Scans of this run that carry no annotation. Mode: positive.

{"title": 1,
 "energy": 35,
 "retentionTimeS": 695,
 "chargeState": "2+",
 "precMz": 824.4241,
 "mz": [697.639, 755.556, 788.411, 777.901, 814.932, 789.047, 800.887, 696.767, 806.055, 756.663],
 "abundance": [1.00, 0.79, 0.73, 0.61, 0.60, 0.53, 0.47, 0.46, 0.46, 0.43]}

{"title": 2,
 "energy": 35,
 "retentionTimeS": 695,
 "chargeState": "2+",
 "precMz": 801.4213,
 "mz": [793.121, 781.204, 792.518, 793.736, 723.504, 780.483, 724.185, 772.286, 784.791, 771.459],
 "abundance": [1.00, 0.79, 0.61, 0.60, 0.57, 0.47, 0.41, 0.24, 0.23, 0.15]}

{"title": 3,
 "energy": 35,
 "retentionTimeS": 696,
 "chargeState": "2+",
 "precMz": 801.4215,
 "mz": [793.242, 723.742, 780.747, 792.531, 784.266, 771.821, 714.970, 675.189, 569.418, 1061.728],
 "abundance": [1.00, 0.99, 0.91, 0.78, 0.28, 0.25, 0.12, 0.09, 0.08, 0.07]}

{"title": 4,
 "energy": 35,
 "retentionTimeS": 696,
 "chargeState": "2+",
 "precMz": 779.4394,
 "mz": [770.960, 762.833, 771.627, 762.079, 715.811, 1039.689, 701.674, 750.045, 706.846, 1176.716],
 "abundance": [1.00, 0.27, 0.24, 0.14, 0.08, 0.06, 0.06, 0.06, 0.05, 0.05]}

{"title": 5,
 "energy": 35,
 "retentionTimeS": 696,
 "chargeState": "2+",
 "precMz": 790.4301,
 "mz": [781.968, 782.602, 773.372, 783.253, 712.784, 761.750, 760.976, 774.241, 717.868, 770.253],
 "abundance": [1.00, 0.54, 0.21, 0.21, 0.19, 0.13, 0.11, 0.10, 0.05, 0.05]}

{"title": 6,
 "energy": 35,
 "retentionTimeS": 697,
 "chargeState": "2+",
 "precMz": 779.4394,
 "mz": [770.913, 771.712, 762.652, 761.993, 763.355, 715.829, 749.916, 701.550, 1176.747, 750.763],
 "abundance": [1.00, 0.45, 0.17, 0.09, 0.09, 0.08, 0.05, 0.05, 0.04, 0.04]}

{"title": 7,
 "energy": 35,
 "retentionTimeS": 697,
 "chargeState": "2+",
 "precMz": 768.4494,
 "mz": [647.215, 759.854, 1292.882, 638.412, 751.209, 857.638, 994.673, 679.369, 1282.753, 1154.674],
 "abundance": [1.00, 0.83, 0.32, 0.29, 0.28, 0.17, 0.14, 0.13, 0.13, 0.12]}

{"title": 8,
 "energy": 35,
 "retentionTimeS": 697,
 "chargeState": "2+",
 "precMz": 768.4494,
 "mz": [647.178, 759.863, 752.540, 1292.831, 751.747, 760.750, 679.583, 857.755, 638.343, 1293.930],
 "abundance": [1.00, 0.95, 0.31, 0.31, 0.23, 0.19, 0.18, 0.18, 0.16, 0.16]}

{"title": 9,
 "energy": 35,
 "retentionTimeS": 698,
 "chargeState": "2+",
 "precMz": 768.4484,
 "mz": [647.193, 759.826, 1292.759, 750.858, 857.711, 751.608, 1293.895, 1154.667, 679.482, 364.369],
 "abundance": [1.00, 0.75, 0.37, 0.20, 0.19, 0.18, 0.17, 0.17, 0.16, 0.15]}

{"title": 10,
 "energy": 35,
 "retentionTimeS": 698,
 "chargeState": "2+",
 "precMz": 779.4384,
 "mz": [770.903, 762.304, 771.625, 763.077, 715.486, 750.021, 1039.701, 1176.806, 701.473, 707.224],
 "abundance": [1.00, 0.29, 0.16, 0.09, 0.06, 0.06, 0.06, 0.05, 0.05, 0.04]}

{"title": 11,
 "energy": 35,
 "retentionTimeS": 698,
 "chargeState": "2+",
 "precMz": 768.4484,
 "mz": [647.257, 759.840, 1292.900, 750.967, 1293.792, 857.677, 695.779, 760.721, 638.344, 1282.795],
 "abundance": [1.00, 0.88, 0.22, 0.21, 0.21, 0.21, 0.20, 0.19, 0.19, 0.17]}

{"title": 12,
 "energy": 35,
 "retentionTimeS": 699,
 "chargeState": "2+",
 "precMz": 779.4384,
 "mz": [770.929, 771.695, 762.306, 763.234, 715.785, 701.649, 706.898, 750.241, 1176.712, 1039.671],
 "abundance": [1.00, 0.53, 0.24, 0.16, 0.07, 0.07, 0.07, 0.06, 0.05, 0.05]}

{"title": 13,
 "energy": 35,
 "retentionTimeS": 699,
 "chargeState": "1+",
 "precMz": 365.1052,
 "mz": [305.190, 347.129, 203.125, 245.146, 275.171, 185.029, 335.205],
 "abundance": [1.00, 0.90, 0.17, 0.07, 0.06, 0.05, 0.02]}

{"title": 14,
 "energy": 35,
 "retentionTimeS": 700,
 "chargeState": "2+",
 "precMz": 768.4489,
 "mz": [647.091, 621.608, 759.587, 1292.852, 857.701, 638.180, 1154.700, 750.616, 760.214, 751.429],
 "abundance": [1.00, 0.91, 0.58, 0.52, 0.38, 0.34, 0.31, 0.28, 0.28, 0.23]}

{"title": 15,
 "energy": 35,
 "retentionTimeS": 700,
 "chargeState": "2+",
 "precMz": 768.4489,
 "mz": [647.246, 759.838, 621.494, 1292.765, 638.348, 750.795, 1293.890, 760.800, 857.715, 1017.678],
 "abundance": [1.00, 0.95, 0.39, 0.25, 0.23, 0.23, 0.19, 0.18, 0.17, 0.15]}

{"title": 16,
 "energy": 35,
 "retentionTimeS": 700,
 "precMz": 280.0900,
 "mz": [221.062, 104.023],
 "abundance": [1.00, 0.28]}

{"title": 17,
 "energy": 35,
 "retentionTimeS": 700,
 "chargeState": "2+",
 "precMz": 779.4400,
 "mz": [770.934, 771.732, 762.551, 761.939, 715.742, 763.175, 706.770, 1176.806, 1039.741, 701.408],
 "abundance": [1.00, 0.25, 0.17, 0.15, 0.11, 0.10, 0.08, 0.05, 0.05, 0.04]}

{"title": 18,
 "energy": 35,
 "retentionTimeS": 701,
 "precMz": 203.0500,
 "mz": [142.923, 185.048, 113.055, 171.156, 172.177],
 "abundance": [1.00, 0.61, 0.09, 0.05, 0.03]}

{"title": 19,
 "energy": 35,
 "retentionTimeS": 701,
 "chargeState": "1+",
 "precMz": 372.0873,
 "mz": [191.973],
 "abundance": [1.00]}

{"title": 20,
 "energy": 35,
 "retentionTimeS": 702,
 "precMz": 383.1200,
 "mz": [366.110, 203.017, 365.406, 254.118, 214.049, 367.186],
 "abundance": [1.00, 0.40, 0.18, 0.10, 0.05, 0.02]}

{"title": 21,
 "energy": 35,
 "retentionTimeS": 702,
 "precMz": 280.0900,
 "mz": [220.993, 103.958],
 "abundance": [1.00, 0.28]}

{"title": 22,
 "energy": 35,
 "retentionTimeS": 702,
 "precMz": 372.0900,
 "mz": [191.966],
 "abundance": [1.00]}

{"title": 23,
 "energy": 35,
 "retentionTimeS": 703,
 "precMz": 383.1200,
 "mz": [366.102, 365.307, 203.129, 254.048, 214.000],
 "abundance": [1.00, 0.16, 0.15, 0.08, 0.03]}

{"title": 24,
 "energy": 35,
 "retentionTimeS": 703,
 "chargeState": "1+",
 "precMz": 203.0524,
 "mz": [143.095, 62.464, 184.984, 69.959],
 "abundance": [1.00, 0.48, 0.44, 0.15]}

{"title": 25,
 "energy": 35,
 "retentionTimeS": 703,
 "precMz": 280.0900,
 "mz": [220.966, 104.053],
 "abundance": [1.00, 0.27]}

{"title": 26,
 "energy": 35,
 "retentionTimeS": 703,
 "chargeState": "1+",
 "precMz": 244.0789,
 "mz": [226.124, 227.067, 199.025, 171.051, 129.073, 209.052, 71.987, 132.886, 84.014, 159.067],
 "abundance": [1.00, 0.67, 0.53, 0.24, 0.15, 0.13, 0.07, 0.06, 0.06, 0.04]}

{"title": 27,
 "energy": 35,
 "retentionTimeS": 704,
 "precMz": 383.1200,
 "mz": [366.056, 203.080, 365.111, 254.045, 213.988],
 "abundance": [1.00, 0.23, 0.11, 0.08, 0.02]}

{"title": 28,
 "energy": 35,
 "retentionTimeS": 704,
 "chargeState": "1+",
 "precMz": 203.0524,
 "mz": [143.054, 184.855, 175.002, 186.197],
 "abundance": [1.00, 0.37, 0.29, 0.07]}

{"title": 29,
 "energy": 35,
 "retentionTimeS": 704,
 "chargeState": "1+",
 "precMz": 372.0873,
 "mz": [191.947, 173.922],
 "abundance": [1.00, 0.05]}

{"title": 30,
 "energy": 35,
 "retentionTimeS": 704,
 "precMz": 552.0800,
 "mz": [405.081, 406.174],
 "abundance": [1.00, 0.02]}

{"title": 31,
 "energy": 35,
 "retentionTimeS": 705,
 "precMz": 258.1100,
 "mz": [103.962],
 "abundance": [1.00]}

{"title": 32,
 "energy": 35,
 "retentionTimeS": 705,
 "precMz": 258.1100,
 "mz": [103.965],
 "abundance": [1.00]}

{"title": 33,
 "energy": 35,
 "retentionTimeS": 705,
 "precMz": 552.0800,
 "mz": [405.080],
 "abundance": [1.00]}

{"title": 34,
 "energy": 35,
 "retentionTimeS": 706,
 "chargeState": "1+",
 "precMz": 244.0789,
 "mz": [226.220, 227.201, 199.035, 170.994, 129.134, 185.150, 84.052, 238.023, 71.904, 132.924],
 "abundance": [1.00, 0.67, 0.64, 0.22, 0.20, 0.18, 0.11, 0.08, 0.06, 0.05]}

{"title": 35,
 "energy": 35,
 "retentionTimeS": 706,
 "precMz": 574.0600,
 "mz": [405.058, 557.112, 556.233, 445.122, 394.086, 383.138, 393.260],
 "abundance": [1.00, 0.36, 0.21, 0.05, 0.04, 0.03, 0.02]}

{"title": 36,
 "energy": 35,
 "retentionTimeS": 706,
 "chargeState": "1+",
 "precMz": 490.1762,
 "mz": [148.057, 245.233, 472.412, 401.286, 432.398, 343.150, 454.261, 374.384, 391.970, 383.234],
 "abundance": [1.00, 0.32, 0.19, 0.16, 0.14, 0.09, 0.09, 0.07, 0.07, 0.07]}

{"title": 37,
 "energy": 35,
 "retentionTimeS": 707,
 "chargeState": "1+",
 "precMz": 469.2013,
 "mz": [452.202, 323.212, 424.281, 341.192, 295.142, 408.283, 425.315, 434.353, 453.218, 270.119],
 "abundance": [1.00, 0.31, 0.25, 0.25, 0.13, 0.10, 0.08, 0.05, 0.04, 0.04]}

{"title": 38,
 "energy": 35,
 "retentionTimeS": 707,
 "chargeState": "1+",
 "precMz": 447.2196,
 "mz": [429.258, 248.083, 412.308, 301.270, 430.297, 230.077, 228.234],
 "abundance": [1.00, 0.16, 0.07, 0.06, 0.03, 0.02, 0.02]}

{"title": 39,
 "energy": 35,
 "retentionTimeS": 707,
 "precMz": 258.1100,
 "mz": [103.907],
 "abundance": [1.00]}

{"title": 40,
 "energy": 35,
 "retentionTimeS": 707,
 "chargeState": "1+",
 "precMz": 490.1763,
 "mz": [148.034, 472.421, 471.484, 357.286, 432.342, 324.782, 244.083, 342.816, 473.374, 339.154],
 "abundance": [1.00, 0.44, 0.29, 0.20, 0.15, 0.14, 0.14, 0.14, 0.12, 0.11]}

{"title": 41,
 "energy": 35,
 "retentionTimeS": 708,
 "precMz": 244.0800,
 "mz": [226.219, 227.201, 129.025, 199.103, 209.182, 171.087, 187.112, 202.946, 103.898, 202.241],
 "abundance": [1.00, 0.96, 0.86, 0.80, 0.36, 0.34, 0.25, 0.25, 0.24, 0.23]}

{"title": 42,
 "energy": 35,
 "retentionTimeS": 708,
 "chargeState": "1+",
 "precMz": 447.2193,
 "mz": [429.236, 248.107, 301.142, 412.315, 430.315, 230.125],
 "abundance": [1.00, 0.18, 0.07, 0.07, 0.03, 0.02]}

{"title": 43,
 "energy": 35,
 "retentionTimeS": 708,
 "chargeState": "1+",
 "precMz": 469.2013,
 "mz": [452.201, 323.189, 341.196, 424.286, 295.264, 408.258, 425.336, 434.237, 279.168, 397.350],
 "abundance": [1.00, 0.32, 0.31, 0.30, 0.14, 0.08, 0.08, 0.08, 0.04, 0.04]}

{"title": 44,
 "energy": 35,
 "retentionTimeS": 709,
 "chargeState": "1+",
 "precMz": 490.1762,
 "mz": [472.412, 471.438, 357.275, 432.344, 245.242, 343.250, 361.189, 147.999, 262.177, 401.089],
 "abundance": [1.00, 0.58, 0.33, 0.31, 0.28, 0.26, 0.26, 0.25, 0.24, 0.23]}

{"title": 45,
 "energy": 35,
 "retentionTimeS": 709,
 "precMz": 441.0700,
 "mz": [432.696, 423.460, 382.912, 229.226, 327.301, 391.809, 405.065, 260.326, 200.989, 261.101],
 "abundance": [1.00, 0.65, 0.55, 0.46, 0.39, 0.26, 0.25, 0.25, 0.23, 0.22]}

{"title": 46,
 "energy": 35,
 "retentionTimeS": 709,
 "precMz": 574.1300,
 "mz": [405.111, 557.143, 556.192, 394.037, 475.946, 445.136, 555.544, 383.266, 406.187, 426.747],
 "abundance": [1.00, 0.41, 0.17, 0.15, 0.07, 0.04, 0.04, 0.03, 0.03, 0.03]}

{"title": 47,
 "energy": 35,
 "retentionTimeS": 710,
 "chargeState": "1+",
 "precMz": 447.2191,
 "mz": [429.267, 248.157, 412.333, 301.188, 230.150],
 "abundance": [1.00, 0.20, 0.09, 0.07, 0.02]}

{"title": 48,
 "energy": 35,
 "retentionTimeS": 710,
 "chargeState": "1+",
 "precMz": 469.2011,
 "mz": [452.288, 323.166, 341.223, 424.309, 295.196, 425.346, 434.223, 408.324, 279.171, 397.375],
 "abundance": [1.00, 0.34, 0.31, 0.28, 0.12, 0.10, 0.07, 0.06, 0.04, 0.04]}

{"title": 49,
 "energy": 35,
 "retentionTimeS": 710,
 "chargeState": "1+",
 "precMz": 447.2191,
 "mz": [429.226, 430.265, 248.098, 301.211, 412.266, 249.248, 413.298, 229.972],
 "abundance": [1.00, 0.42, 0.20, 0.07, 0.06, 0.04, 0.04, 0.02]}

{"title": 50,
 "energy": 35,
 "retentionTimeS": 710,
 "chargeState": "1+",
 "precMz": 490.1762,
 "mz": [447.294, 429.383, 191.032, 430.304, 472.708],
 "abundance": [1.00, 0.05, 0.03, 0.03, 0.02]}

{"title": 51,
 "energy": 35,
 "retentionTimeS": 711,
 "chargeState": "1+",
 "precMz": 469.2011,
 "mz": [452.205, 453.286, 323.149, 341.221, 424.295, 425.315, 295.206, 324.195, 342.245, 408.389],
 "abundance": [1.00, 0.56, 0.36, 0.32, 0.28, 0.25, 0.17, 0.16, 0.12, 0.10]}

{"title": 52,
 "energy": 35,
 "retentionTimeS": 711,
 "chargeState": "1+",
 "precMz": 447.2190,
 "mz": [429.283, 430.235, 248.105, 412.217, 301.180, 413.255, 249.145],
 "abundance": [1.00, 0.32, 0.21, 0.07, 0.06, 0.03, 0.03]}

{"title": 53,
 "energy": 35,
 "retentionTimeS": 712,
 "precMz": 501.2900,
 "mz": [492.792, 320.850, 493.488, 437.352, 244.162, 483.741, 203.032, 484.496, 382.954, 365.120],
 "abundance": [1.00, 0.45, 0.24, 0.16, 0.14, 0.14, 0.13, 0.11, 0.08, 0.08]}

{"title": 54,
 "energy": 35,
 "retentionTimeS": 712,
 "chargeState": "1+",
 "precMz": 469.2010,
 "mz": [452.213, 323.190, 453.260, 341.239, 424.327, 425.312, 295.239, 408.267, 324.232, 342.279],
 "abundance": [1.00, 0.32, 0.32, 0.27, 0.25, 0.17, 0.15, 0.10, 0.07, 0.06]}

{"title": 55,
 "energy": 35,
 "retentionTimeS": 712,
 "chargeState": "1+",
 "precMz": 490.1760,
 "mz": [447.241, 429.256, 191.105, 430.260],
 "abundance": [1.00, 0.04, 0.04, 0.03]}

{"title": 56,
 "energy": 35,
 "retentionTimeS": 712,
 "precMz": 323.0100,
 "mz": [142.852, 203.034],
 "abundance": [1.00, 0.49]}

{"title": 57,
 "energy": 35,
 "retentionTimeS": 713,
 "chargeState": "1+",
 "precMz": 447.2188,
 "mz": [429.288, 430.281, 248.118, 412.271, 301.166, 249.135, 413.355, 230.014],
 "abundance": [1.00, 0.28, 0.20, 0.07, 0.06, 0.03, 0.02, 0.02]}

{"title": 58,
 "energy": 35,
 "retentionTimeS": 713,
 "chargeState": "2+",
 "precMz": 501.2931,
 "mz": [492.813, 758.428, 873.509, 320.807, 774.570, 493.420, 874.599, 775.595, 759.597, 646.451],
 "abundance": [1.00, 0.44, 0.42, 0.39, 0.36, 0.26, 0.17, 0.17, 0.15, 0.13]}

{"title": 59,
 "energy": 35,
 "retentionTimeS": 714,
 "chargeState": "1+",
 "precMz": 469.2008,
 "mz": [453.241, 452.212, 323.165, 341.169, 425.270, 342.228, 424.315, 324.192, 295.197, 296.271],
 "abundance": [1.00, 0.97, 0.38, 0.38, 0.33, 0.25, 0.24, 0.21, 0.18, 0.10]}

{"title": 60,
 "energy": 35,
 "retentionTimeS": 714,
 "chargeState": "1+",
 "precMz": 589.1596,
 "mz": [491.322, 490.492, 555.974, 571.142, 469.149, 539.828],
 "abundance": [1.00, 0.19, 0.05, 0.04, 0.03, 0.02]}

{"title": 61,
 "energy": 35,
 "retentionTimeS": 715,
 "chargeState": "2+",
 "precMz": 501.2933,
 "mz": [492.928, 774.499, 873.504, 320.956, 758.477, 874.604, 437.527, 775.606, 646.372, 759.474],
 "abundance": [1.00, 0.41, 0.33, 0.32, 0.31, 0.19, 0.17, 0.13, 0.13, 0.08]}

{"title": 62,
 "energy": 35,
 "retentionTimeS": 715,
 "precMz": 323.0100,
 "mz": [142.875, 203.024, 124.877, 313.735],
 "abundance": [1.00, 0.77, 0.05, 0.02]}

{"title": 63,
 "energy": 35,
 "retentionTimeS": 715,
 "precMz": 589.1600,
 "mz": [491.275, 490.592, 556.099, 539.929],
 "abundance": [1.00, 0.15, 0.13, 0.04]}

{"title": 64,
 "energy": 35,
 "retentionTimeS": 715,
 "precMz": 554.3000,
 "mz": [417.406, 536.422, 537.351, 425.419, 399.309, 286.325, 519.366, 426.383, 269.227, 297.255],
 "abundance": [1.00, 0.43, 0.26, 0.23, 0.14, 0.14, 0.10, 0.08, 0.07, 0.06]}

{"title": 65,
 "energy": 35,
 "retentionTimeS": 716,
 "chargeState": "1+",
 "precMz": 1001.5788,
 "mz": [758.460, 740.621, 983.652, 769.087, 730.670, 669.248, 517.459, 687.532, 873.573, 774.641],
 "abundance": [1.00, 0.15, 0.15, 0.06, 0.05, 0.05, 0.05, 0.05, 0.04, 0.03]}

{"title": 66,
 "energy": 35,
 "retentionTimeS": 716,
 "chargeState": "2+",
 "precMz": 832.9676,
 "mz": [1292.861, 824.847, 824.103, 759.812, 647.148, 1283.721, 1293.882, 815.458, 1411.788, 808.485],
 "abundance": [1.00, 0.98, 0.75, 0.62, 0.49, 0.45, 0.45, 0.41, 0.37, 0.35]}

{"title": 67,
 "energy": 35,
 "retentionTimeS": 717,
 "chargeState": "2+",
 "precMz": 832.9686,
 "mz": [1292.863, 824.159, 647.236, 1283.758, 759.830, 857.642, 1293.981, 373.213, 815.428, 808.459],
 "abundance": [1.00, 0.95, 0.70, 0.60, 0.52, 0.49, 0.46, 0.45, 0.44, 0.43]}

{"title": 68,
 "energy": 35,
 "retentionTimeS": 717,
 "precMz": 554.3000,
 "mz": [417.299, 536.428, 425.335, 399.319, 537.332, 286.193, 519.322, 288.284, 269.169, 304.220],
 "abundance": [1.00, 0.40, 0.24, 0.16, 0.16, 0.11, 0.08, 0.07, 0.04, 0.04]}

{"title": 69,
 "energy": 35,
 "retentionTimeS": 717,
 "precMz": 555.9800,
 "mz": [506.923, 373.283, 507.571, 418.380, 501.076, 519.352, 544.388, 537.348, 538.334, 497.744],
 "abundance": [1.00, 0.41, 0.28, 0.22, 0.22, 0.21, 0.19, 0.17, 0.16, 0.16]}

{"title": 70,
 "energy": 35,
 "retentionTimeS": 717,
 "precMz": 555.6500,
 "mz": [506.944, 373.276, 500.886, 519.464, 538.400, 418.403, 544.684, 537.408, 544.023, 464.340],
 "abundance": [1.00, 0.36, 0.22, 0.19, 0.16, 0.16, 0.14, 0.13, 0.12, 0.12]}

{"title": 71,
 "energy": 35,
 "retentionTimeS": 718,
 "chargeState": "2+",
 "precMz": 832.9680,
 "mz": [824.304, 1292.859, 647.142, 815.611, 1283.724, 759.780, 857.703, 1293.802, 1411.793, 808.476],
 "abundance": [1.00, 0.78, 0.57, 0.50, 0.44, 0.44, 0.39, 0.34, 0.33, 0.31]}

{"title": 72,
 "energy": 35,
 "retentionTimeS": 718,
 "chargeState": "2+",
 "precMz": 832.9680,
 "mz": [824.344, 1292.852, 759.823, 815.721, 647.289, 1293.846, 808.450, 1283.756, 373.318, 857.671],
 "abundance": [1.00, 0.60, 0.33, 0.33, 0.33, 0.30, 0.25, 0.23, 0.23, 0.22]}

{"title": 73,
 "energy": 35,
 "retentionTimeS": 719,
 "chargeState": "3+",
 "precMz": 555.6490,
 "mz": [647.229, 506.865, 759.748, 373.289, 648.172, 574.115, 638.250, 501.084, 519.445, 544.007],
 "abundance": [1.00, 0.54, 0.26, 0.17, 0.11, 0.10, 0.10, 0.10, 0.09, 0.06]}

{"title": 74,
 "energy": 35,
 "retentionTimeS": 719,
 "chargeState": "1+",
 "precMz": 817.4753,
 "mz": [728.467, 710.488, 471.424, 453.367, 599.434, 799.494, 372.092, 661.732, 781.613, 782.486],
 "abundance": [1.00, 0.92, 0.85, 0.33, 0.33, 0.23, 0.15, 0.14, 0.06, 0.06]}

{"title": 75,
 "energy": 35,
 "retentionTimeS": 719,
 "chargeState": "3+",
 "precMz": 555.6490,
 "mz": [647.258, 507.023, 759.856, 648.080, 373.209, 501.055, 544.271, 574.141, 638.336, 519.500],
 "abundance": [1.00, 0.56, 0.21, 0.16, 0.14, 0.14, 0.11, 0.09, 0.09, 0.08]}

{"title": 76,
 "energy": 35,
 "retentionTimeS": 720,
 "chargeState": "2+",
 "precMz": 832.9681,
 "mz": [1292.844, 824.299, 759.819, 815.512, 1283.766, 857.701, 1293.880, 808.426, 1411.783, 647.062],
 "abundance": [1.00, 0.97, 0.63, 0.53, 0.47, 0.45, 0.45, 0.35, 0.35, 0.35]}

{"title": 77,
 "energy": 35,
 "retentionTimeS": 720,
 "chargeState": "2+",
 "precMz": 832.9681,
 "mz": [824.360, 1292.831, 759.792, 647.279, 1293.935, 1283.624, 815.487, 373.267, 857.662, 808.532],
 "abundance": [1.00, 0.54, 0.38, 0.33, 0.33, 0.26, 0.25, 0.25, 0.24, 0.21]}

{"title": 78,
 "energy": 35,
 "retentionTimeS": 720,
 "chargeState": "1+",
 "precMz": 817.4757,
 "mz": [710.495, 728.493, 471.422, 599.433, 453.434, 799.578, 661.586, 372.225, 354.320, 446.383],
 "abundance": [1.00, 0.87, 0.82, 0.43, 0.40, 0.26, 0.21, 0.12, 0.08, 0.07]}

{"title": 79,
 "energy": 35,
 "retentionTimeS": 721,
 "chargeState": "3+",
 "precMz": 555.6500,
 "mz": [647.266, 506.983, 759.834, 501.136, 373.332, 544.174, 638.293, 574.126, 519.483, 648.178],
 "abundance": [1.00, 0.48, 0.18, 0.15, 0.15, 0.11, 0.10, 0.09, 0.06, 0.06]}

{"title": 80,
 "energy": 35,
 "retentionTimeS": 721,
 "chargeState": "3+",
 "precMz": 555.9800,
 "mz": [647.226, 507.011, 759.769, 373.260, 648.103, 574.060, 544.174, 501.332, 519.467, 638.627],
 "abundance": [1.00, 0.58, 0.19, 0.17, 0.13, 0.11, 0.11, 0.08, 0.08, 0.06]}

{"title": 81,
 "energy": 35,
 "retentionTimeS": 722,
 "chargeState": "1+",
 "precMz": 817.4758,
 "mz": [710.555, 471.408, 728.585, 599.475, 453.416, 799.626, 661.525, 372.206, 354.280, 574.507],
 "abundance": [1.00, 0.81, 0.80, 0.42, 0.35, 0.33, 0.17, 0.16, 0.10, 0.09]}

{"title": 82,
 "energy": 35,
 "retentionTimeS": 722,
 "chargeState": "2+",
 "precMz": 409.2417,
 "mz": [661.460, 331.198, 364.926, 400.470, 373.822, 391.887, 662.525, 599.522, 471.356, 355.739],
 "abundance": [1.00, 0.60, 0.58, 0.57, 0.34, 0.31, 0.24, 0.21, 0.21, 0.17]}

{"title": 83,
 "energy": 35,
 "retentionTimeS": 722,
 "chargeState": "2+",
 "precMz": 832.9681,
 "mz": [824.311, 1292.779, 1293.817, 647.240, 825.132, 857.597, 1283.676, 768.750, 373.214, 760.268],
 "abundance": [1.00, 0.44, 0.31, 0.31, 0.26, 0.24, 0.22, 0.18, 0.17, 0.17]}

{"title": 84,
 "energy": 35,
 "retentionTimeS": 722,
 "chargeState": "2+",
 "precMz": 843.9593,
 "mz": [835.422, 779.809, 836.274, 770.821, 826.496, 771.609, 827.301, 1305.692, 1168.773, 766.324],
 "abundance": [1.00, 0.38, 0.32, 0.21, 0.18, 0.15, 0.13, 0.08, 0.07, 0.06]}

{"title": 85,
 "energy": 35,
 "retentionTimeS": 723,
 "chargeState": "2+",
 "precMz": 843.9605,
 "mz": [835.830, 779.778, 835.102, 770.900, 826.355, 771.650, 1305.795, 1168.763, 827.166, 830.529],
 "abundance": [1.00, 0.47, 0.43, 0.36, 0.20, 0.11, 0.11, 0.11, 0.10, 0.09]}

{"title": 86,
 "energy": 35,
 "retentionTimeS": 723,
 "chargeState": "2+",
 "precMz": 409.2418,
 "mz": [661.429, 331.439, 400.523, 364.771, 662.477, 599.434, 355.962, 373.872, 471.420, 446.309],
 "abundance": [1.00, 0.69, 0.62, 0.34, 0.25, 0.23, 0.22, 0.21, 0.19, 0.19]}

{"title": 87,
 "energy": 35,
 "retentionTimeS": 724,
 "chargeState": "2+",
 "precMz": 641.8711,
 "mz": [578.080, 1017.639, 569.062, 1039.699, 1018.698, 633.288, 231.054, 1040.694, 244.187, 509.502],
 "abundance": [1.00, 0.62, 0.34, 0.31, 0.28, 0.19, 0.12, 0.11, 0.11, 0.09]}

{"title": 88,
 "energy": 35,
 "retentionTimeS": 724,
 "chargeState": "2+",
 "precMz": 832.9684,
 "mz": [824.337, 1292.912, 647.204, 1293.914, 857.650, 373.176, 760.306, 808.410, 825.195, 364.384],
 "abundance": [1.00, 0.47, 0.32, 0.30, 0.22, 0.20, 0.19, 0.17, 0.16, 0.16]}

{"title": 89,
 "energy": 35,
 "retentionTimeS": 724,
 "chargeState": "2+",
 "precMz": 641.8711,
 "mz": [578.122, 1017.676, 1039.728, 569.124, 1018.627, 1040.801, 633.274, 231.208, 578.990, 633.940],
 "abundance": [1.00, 0.52, 0.31, 0.30, 0.28, 0.17, 0.17, 0.12, 0.10, 0.08]}

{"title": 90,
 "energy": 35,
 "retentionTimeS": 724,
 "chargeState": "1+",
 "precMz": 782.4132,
 "mz": [636.483, 765.443, 764.499, 565.452, 547.402, 525.521, 654.315, 355.237, 746.943, 490.437],
 "abundance": [1.00, 0.36, 0.35, 0.27, 0.18, 0.17, 0.15, 0.15, 0.09, 0.07]}

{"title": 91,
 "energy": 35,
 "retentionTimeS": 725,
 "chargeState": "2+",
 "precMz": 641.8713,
 "mz": [578.080, 1017.637, 569.105, 1039.615, 1018.732, 1040.676, 633.271, 231.130, 244.126, 679.406],
 "abundance": [1.00, 0.67, 0.36, 0.30, 0.27, 0.16, 0.14, 0.12, 0.08, 0.06]}

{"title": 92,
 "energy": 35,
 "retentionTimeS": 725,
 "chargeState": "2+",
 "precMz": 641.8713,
 "mz": [577.948, 1017.648, 578.586, 1039.656, 569.089, 1018.664, 633.328, 1040.703, 231.125, 244.194],
 "abundance": [1.00, 0.87, 0.75, 0.48, 0.45, 0.37, 0.24, 0.21, 0.17, 0.17]}

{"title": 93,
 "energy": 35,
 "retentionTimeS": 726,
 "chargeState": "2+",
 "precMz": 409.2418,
 "mz": [661.471, 331.333, 400.492, 364.760, 355.923, 662.569, 373.783, 572.463, 599.448, 471.382],
 "abundance": [1.00, 0.83, 0.65, 0.53, 0.33, 0.29, 0.24, 0.21, 0.18, 0.17]}

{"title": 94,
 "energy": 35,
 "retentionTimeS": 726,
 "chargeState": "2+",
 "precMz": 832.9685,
 "mz": [824.331, 1292.912, 825.195, 759.851, 1411.785, 1293.980, 1284.790, 373.328, 857.672, 1283.723],
 "abundance": [1.00, 0.45, 0.31, 0.22, 0.21, 0.20, 0.19, 0.17, 0.16, 0.13]}

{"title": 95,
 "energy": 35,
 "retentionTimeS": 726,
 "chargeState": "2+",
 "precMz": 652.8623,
 "mz": [589.128, 1039.700, 580.158, 1040.682, 604.436, 644.328, 520.505, 231.168, 701.474, 1061.593],
 "abundance": [1.00, 0.77, 0.56, 0.30, 0.26, 0.17, 0.15, 0.14, 0.11, 0.06]}

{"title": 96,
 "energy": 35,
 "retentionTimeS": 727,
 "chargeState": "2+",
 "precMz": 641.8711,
 "mz": [578.077, 1017.634, 569.122, 1039.677, 1018.678, 633.392, 1040.790, 509.478, 231.077, 244.203],
 "abundance": [1.00, 0.64, 0.39, 0.32, 0.27, 0.16, 0.15, 0.14, 0.14, 0.11]}

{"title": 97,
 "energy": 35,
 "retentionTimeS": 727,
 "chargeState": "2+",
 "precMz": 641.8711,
 "mz": [578.115, 1017.632, 1018.588, 1039.637, 568.919, 569.619, 1040.688, 231.101, 633.243, 244.143],
 "abundance": [1.00, 0.44, 0.27, 0.27, 0.23, 0.19, 0.16, 0.15, 0.12, 0.09]}

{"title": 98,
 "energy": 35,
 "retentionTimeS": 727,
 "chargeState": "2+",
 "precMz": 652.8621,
 "mz": [589.112, 1039.697, 580.137, 1040.713, 604.554, 644.327, 520.524, 231.119, 701.464, 942.611],
 "abundance": [1.00, 0.86, 0.47, 0.30, 0.18, 0.18, 0.15, 0.13, 0.12, 0.07]}

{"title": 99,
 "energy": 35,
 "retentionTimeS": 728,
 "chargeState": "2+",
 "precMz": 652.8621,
 "mz": [589.153, 1039.671, 580.210, 1040.669, 604.676, 644.375, 520.563, 231.112, 1041.652, 589.945],
 "abundance": [1.00, 0.68, 0.46, 0.36, 0.27, 0.16, 0.16, 0.14, 0.12, 0.10]}

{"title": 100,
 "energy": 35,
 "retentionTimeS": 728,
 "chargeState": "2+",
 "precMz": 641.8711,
 "mz": [578.455, 1018.652, 569.356, 1040.747, 633.716, 1017.554, 1019.763, 1041.852, 231.136, 510.187],
 "abundance": [1.00, 0.46, 0.26, 0.25, 0.23, 0.17, 0.12, 0.12, 0.10, 0.10]}

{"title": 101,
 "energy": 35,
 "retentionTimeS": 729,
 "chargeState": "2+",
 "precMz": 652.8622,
 "mz": [589.117, 1039.689, 580.182, 1040.775, 644.293, 604.440, 520.669, 701.507, 231.082, 645.044],
 "abundance": [1.00, 0.76, 0.52, 0.34, 0.21, 0.19, 0.16, 0.13, 0.11, 0.06]}

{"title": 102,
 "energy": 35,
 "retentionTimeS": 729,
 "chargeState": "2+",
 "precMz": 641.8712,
 "mz": [578.185, 1017.629, 1018.680, 569.250, 1039.644, 633.282, 1040.655, 579.004, 231.124, 244.102],
 "abundance": [1.00, 0.41, 0.32, 0.26, 0.20, 0.17, 0.16, 0.14, 0.11, 0.09]}

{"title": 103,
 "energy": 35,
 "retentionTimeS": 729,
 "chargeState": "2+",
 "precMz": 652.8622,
 "mz": [589.113, 1039.680, 1040.718, 580.136, 644.334, 604.613, 520.370, 231.033, 1041.711, 590.035],
 "abundance": [1.00, 0.70, 0.37, 0.36, 0.20, 0.18, 0.12, 0.11, 0.10, 0.09]}

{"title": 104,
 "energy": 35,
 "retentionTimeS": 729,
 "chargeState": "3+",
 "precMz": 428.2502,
 "mz": [578.134, 569.182, 520.582, 417.049, 509.430, 385.726, 511.841, 510.065, 244.191, 379.937],
 "abundance": [1.00, 0.35, 0.24, 0.16, 0.12, 0.07, 0.06, 0.06, 0.06, 0.05]}

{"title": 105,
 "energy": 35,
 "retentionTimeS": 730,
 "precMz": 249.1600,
 "mz": [117.990, 231.029, 147.973, 170.105, 213.041, 203.203],
 "abundance": [1.00, 0.76, 0.23, 0.08, 0.06, 0.03]}

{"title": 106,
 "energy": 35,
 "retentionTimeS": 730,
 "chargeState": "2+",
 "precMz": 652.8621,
 "mz": [589.145, 1039.701, 580.194, 1040.708, 604.652, 644.374, 520.565, 231.191, 701.517, 1041.712],
 "abundance": [1.00, 0.73, 0.46, 0.39, 0.20, 0.17, 0.15, 0.13, 0.12, 0.09]}

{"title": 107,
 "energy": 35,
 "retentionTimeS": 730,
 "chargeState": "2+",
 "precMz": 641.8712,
 "mz": [578.555, 577.924, 1017.608, 1018.635, 1039.635, 1040.725, 569.580, 633.553, 568.906, 231.231],
 "abundance": [1.00, 0.94, 0.70, 0.52, 0.44, 0.32, 0.29, 0.26, 0.25, 0.20]}

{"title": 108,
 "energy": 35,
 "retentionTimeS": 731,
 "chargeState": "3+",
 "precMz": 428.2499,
 "mz": [578.119, 569.188, 520.583, 417.090, 509.400, 244.142, 510.034, 385.708, 512.458, 379.863],
 "abundance": [1.00, 0.38, 0.28, 0.15, 0.10, 0.08, 0.07, 0.06, 0.05, 0.05]}

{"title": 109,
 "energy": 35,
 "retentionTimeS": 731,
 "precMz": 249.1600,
 "mz": [117.939, 231.093, 147.967, 170.001, 213.077, 203.134],
 "abundance": [1.00, 0.67, 0.21, 0.06, 0.05, 0.05]}

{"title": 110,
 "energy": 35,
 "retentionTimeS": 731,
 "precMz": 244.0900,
 "mz": [111.909, 225.965],
 "abundance": [1.00, 0.26]}

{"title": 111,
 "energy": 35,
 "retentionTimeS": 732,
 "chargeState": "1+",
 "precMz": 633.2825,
 "mz": [597.318, 615.307, 496.215, 598.367, 368.199, 514.395, 376.249, 257.182, 580.276, 616.263],
 "abundance": [1.00, 0.67, 0.23, 0.08, 0.06, 0.06, 0.05, 0.03, 0.03, 0.03]}

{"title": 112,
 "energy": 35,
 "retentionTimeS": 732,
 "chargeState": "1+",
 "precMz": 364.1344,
 "mz": [231.024, 203.120, 346.124],
 "abundance": [1.00, 0.08, 0.06]}

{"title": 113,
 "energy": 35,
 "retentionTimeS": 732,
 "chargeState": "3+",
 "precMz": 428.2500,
 "mz": [578.138, 520.603, 569.131, 509.572, 417.014, 385.723, 244.196, 511.836, 569.922, 560.361],
 "abundance": [1.00, 0.36, 0.26, 0.17, 0.14, 0.08, 0.08, 0.06, 0.05, 0.04]}

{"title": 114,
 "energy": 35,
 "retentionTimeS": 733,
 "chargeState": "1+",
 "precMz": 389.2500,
 "mz": [175.106, 371.350, 310.351, 372.347, 345.383, 354.311, 215.050, 259.215, 158.092, 276.276],
 "abundance": [1.00, 0.65, 0.53, 0.50, 0.36, 0.32, 0.14, 0.13, 0.07, 0.07]}

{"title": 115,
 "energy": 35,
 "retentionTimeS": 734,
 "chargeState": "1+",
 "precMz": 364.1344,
 "mz": [230.990, 203.131, 346.230],
 "abundance": [1.00, 0.09, 0.05]}

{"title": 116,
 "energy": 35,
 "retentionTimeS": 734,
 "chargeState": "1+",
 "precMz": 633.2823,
 "mz": [597.327, 615.240, 496.217, 598.236, 580.271, 514.174, 368.243, 376.247, 616.309, 358.368],
 "abundance": [1.00, 0.75, 0.25, 0.09, 0.06, 0.05, 0.05, 0.05, 0.02, 0.02]}

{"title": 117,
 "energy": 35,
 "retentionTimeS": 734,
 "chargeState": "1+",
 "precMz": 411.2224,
 "mz": [393.283, 367.286, 147.049, 237.102, 265.085, 310.314, 358.276, 130.067, 129.087, 375.269],
 "abundance": [1.00, 0.45, 0.34, 0.31, 0.23, 0.11, 0.09, 0.08, 0.06, 0.05]}

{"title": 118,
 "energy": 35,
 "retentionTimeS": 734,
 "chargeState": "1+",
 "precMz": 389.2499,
 "mz": [175.130, 371.319, 372.251, 310.341, 345.372, 354.373, 259.199, 214.987, 158.044, 276.234],
 "abundance": [1.00, 0.70, 0.55, 0.51, 0.44, 0.26, 0.20, 0.18, 0.13, 0.08]}

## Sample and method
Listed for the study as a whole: food metagenome, blank sample
Acquired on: LTQ-FT (Thermo Fisher Scientific)
This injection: organism: food metagenome; food: Cheeses (processed)
Title: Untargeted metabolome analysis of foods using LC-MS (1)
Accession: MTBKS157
